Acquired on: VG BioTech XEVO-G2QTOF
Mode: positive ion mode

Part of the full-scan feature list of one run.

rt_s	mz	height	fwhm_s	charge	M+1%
645	224.165	2.7e2	5	-	-
645	132.531	1.6e2	3	-	-
646	142.991	1.4e2	2	-	-
646	128.106	2.4e2	5	-	-
646	163.036	1.4e2	2	-	-
646	130.049	1.4e2	2	-	-
646	284.909	2.5e2	2	-	-
646	163.043	1.3e2	2	-	-
647	381.075	2.1e2	1	-	-
647	156.988	1.3e2	3	-	-
648	188.960	1.3e2	2	-	-
649	224.167	4.1e2	2	-	-
649	449.105	2.0e2	5	-	-
649	353.088	1.5e2	5	-	-
650	128.109	1.9e2	4	-	-
650	110.021	1.8e2	4	-	-
650	607.262	1.5e2	3	-	-
650	149.025	1.2e2	4	-	-
651	255.234	4.0e2	16	-	-
651	407.337	1.1e2	3	-	-
651	149.933	1.7e2	2	-	-
651	363.315	1.5e2	2	-	-
651	702.535	1.2e2	2	-	-
651	275.257	1.2e2	3	-	-
651	115.074	1.1e2	5	-	-
652	510.422	1.5e2	3	-	-
652	158.117	1.1e2	4	-	-
652	227.201	3.4e2	6	-	-
652	297.244	2.9e2	6	-	-
652	181.118	2.4e2	3	-	-
652	163.038	2.4e2	8	-	-
652	570.462	1.6e2	3	-	-
652	109.522	1.5e2	11	-	-
652	269.253	1.5e2	3	-	-
652	202.184	1.1e2	4	-	-
652	280.265	1.9e2	3	-	-
652	509.395	1.4e2	2	-	-
653	445.115	3.9e2	2	-	-
653	591.381	2.6e2	2	-	-
653	465.387	2.5e2	2	-	-
653	297.083	2.5e2	1	-	-
653	377.318	2.5e2	3	-	-
653	213.219	1.2e2	3	-	-
653	200.163	1.2e2	4	-	-
653	299.261	2.7e2	2	-	-
653	438.378	2.2e2	2	-	-
653	263.235	1.9e2	5	-	-
653	284.914	1.5e2	4	-	-
653	184.131	1.5e2	3	-	-
653	702.546	1.4e2	3	-	-
653	715.194	1.2e2	2	-	-
653	501.088	1.1e2	2	-	-
654	381.075	2.4e2	8	-	-
654	391.287	2.1e2	3	-	-
654	282.279	1.9e2	1	-	-
654	421.342	1.9e2	3	-	-
654	109.100	1.3e2	9	-	-
654	131.534	1.2e2	5	-	-
654	97.100	2.4e2	4	-	-
654	265.254	2.8e2	4	-	-
654	547.349	2.6e2	6	-	-
654	373.259	2.6e2	9	1	27
654	182.959	1.9e2	15	-	-
654	235.206	1.7e2	6	-	-
655	421.356	3.7e2	9	-	-
655	285.277	2.5e2	6	-	-
655	124.088	2.1e2	4	-	-
655	394.352	2.0e2	7	-	-
655	282.255	1.9e2	2	-	-
655	223.987	1.9e2	8	-	-
655	295.233	1.5e2	5	-	-
655	518.372	1.3e2	3	-	-
655	482.404	3.5e2	9	-	-
655	591.391	2.5e2	2	-	-
655	504.329	2.0e2	3	-	-
655	123.117	1.7e2	8	-	-
655	338.344	1.4e2	2	-	-
655	411.227	1.2e2	3	-	-
656	223.990	4.1e2	9	-	-
656	438.371	2.7e2	3	-	-
656	422.381	2.7e2	7	-	-
656	679.445	2.5e2	3	-	-
656	371.254	2.0e2	2	-	-
656	299.254	1.8e2	6	-	-
656	723.480	1.3e2	4	-	-
656	415.282	3.7e2	7	-	-
656	635.410	2.6e2	4	-	-
656	240.162	2.4e2	6	-	-
656	466.414	1.9e2	7	-	-
656	591.401	1.9e2	5	-	-
656	618.423	1.7e2	4	-	-
656	289.179	1.4e2	2	-	-
656	111.116	1.3e2	7	-	-
656	95.085	1.3e2	13	-	-
656	189.124	1.2e2	2	-	-
657	181.122	3.8e2	7	-	-
657	268.081	2.8e2	13	-	-
657	570.451	2.3e2	7	-	-
657	658.512	2.2e2	4	-	-
657	163.041	2.1e2	4	-	-
657	599.423	2.0e2	4	-	-
657	104.109	2.0e2	6	-	-
657	235.135	2.0e2	24	-	-
657	293.202	1.9e2	7	-	-
657	504.341	1.2e2	5	-	-
657	213.184	1.2e2	10	-	-
657	355.103	1.2e2	6	-	-
657	279.230	3.6e2	7	-	-
657	599.409	3.4e2	5	1	43
657	151.096	2.0e2	6	-	-
657	547.367	2.0e2	5	-	-
657	378.364	1.8e2	6	-	-
657	381.242	1.6e2	6	-	-
657	237.223	1.5e2	6	-	-
657	187.126	1.4e2	9	-	-
657	592.392	1.4e2	7	-	-
657	198.149	1.4e2	12	-	-
657	483.402	1.2e2	9	-	-
659	371.250	3.1e2	7	-	-
659	265.252	2.6e2	4	-	-
659	279.094	2.6e2	6	-	-
659	199.204	2.5e2	6	-	-
659	236.140	1.9e2	5	-	-
659	549.167	1.8e2	9	-	-
660	503.334	3.0e2	13	-	-
660	702.536	2.1e2	7	-	-
660	102.071	1.9e2	4	-	-
660	158.153	1.8e2	6	-	-
660	509.409	1.6e2	9	-	-
660	391.274	1.5e2	6	-	-
660	590.423	1.3e2	7	-	-
660	143.125	2.6e2	10	-	-
660	170.097	2.4e2	7	-	-
660	293.213	2.3e2	11	-	-
660	279.163	1.8e2	13	-	-
660	309.222	1.5e2	4	-	-
660	137.134	1.1e2	10	-	-
661	136.021	2.2e2	10	-	-
661	130.157	1.7e2	7	-	-
661	199.171	1.5e2	8	-	-
662	255.231	3.8e2	5	-	-
662	184.133	3.6e2	3	-	-
662	310.311	1.9e2	7	-	-
662	70.064	1.1e2	9	-	-
663	200.128	3.0e2	8	-	-
663	563.194	2.3e2	5	-	-
663	438.368	1.5e2	8	-	-
663	460.317	1.4e2	7	-	-
663	542.252	1.4e2	6	-	-
663	611.315	3.2e2	4	-	-
663	265.255	2.3e2	10	-	-
663	295.227	2.3e2	12	-	-
663	110.020	1.9e2	7	-	-
663	143.120	1.8e2	14	-	-
663	102.091	1.2e2	20	-	-
664	100.075	2.5e2	11	-	-
664	184.128	2.3e2	7	-	-
664	241.180	1.2e2	8	-	-
664	191.958	1.2e2	8	-	-
667	623.284	1.8e2	6	-	-
667	354.338	2.5e2	6	-	-
667	184.985	1.9e2	31	-	-
667	279.097	1.4e2	4	-	-
668	297.243	3.2e2	11	-	-
668	391.281	2.3e2	10	-	-
668	103.953	1.4e2	8	-	-
668	611.332	1.3e2	8	-	-
669	187.126	3.4e2	13	-	-
669	392.288	1.9e2	8	-	-
669	136.018	1.4e2	8	-	-
669	195.122	1.2e2	7	-	-
670	349.176	2.4e2	6	-	-
670	200.163	3.0e2	11	-	-
670	254.155	2.6e2	13	-	-
670	289.142	2.4e2	9	-	-
670	251.183	1.6e2	16	-	-
670	343.235	1.2e2	6	-	-
671	235.182	3.7e2	12	-	-
671	649.433	1.6e2	5	-	-
671	170.092	1.4e2	6	-	-
671	415.276	1.3e2	10	-	-
672	142.097	3.0e2	15	-	-
672	236.146	1.9e2	6	-	-
672	267.264	1.9e2	5	-	-
672	391.295	2.1e2	8	-	-
672	473.318	1.9e2	13	-	-
674	226.184	2.3e2	5	-	-
674	347.309	1.7e2	6	-	-
674	429.305	1.1e2	8	-	-
675	139.988	1.4e2	5	-	-
676	335.206	1.8e2	3	-	-
676	381.171	1.4e2	9	-	-
676	129.109	1.8e2	16	-	-
677	195.128	1.7e2	4	-	-
677	251.190	1.5e2	11	-	-
677	241.157	1.3e2	6	-	-
678	136.023	2.7e2	3	-	-
678	234.966	2.5e2	8	-	-
678	423.320	1.4e2	4	-	-
679	146.978	4.1e2	4	-	-
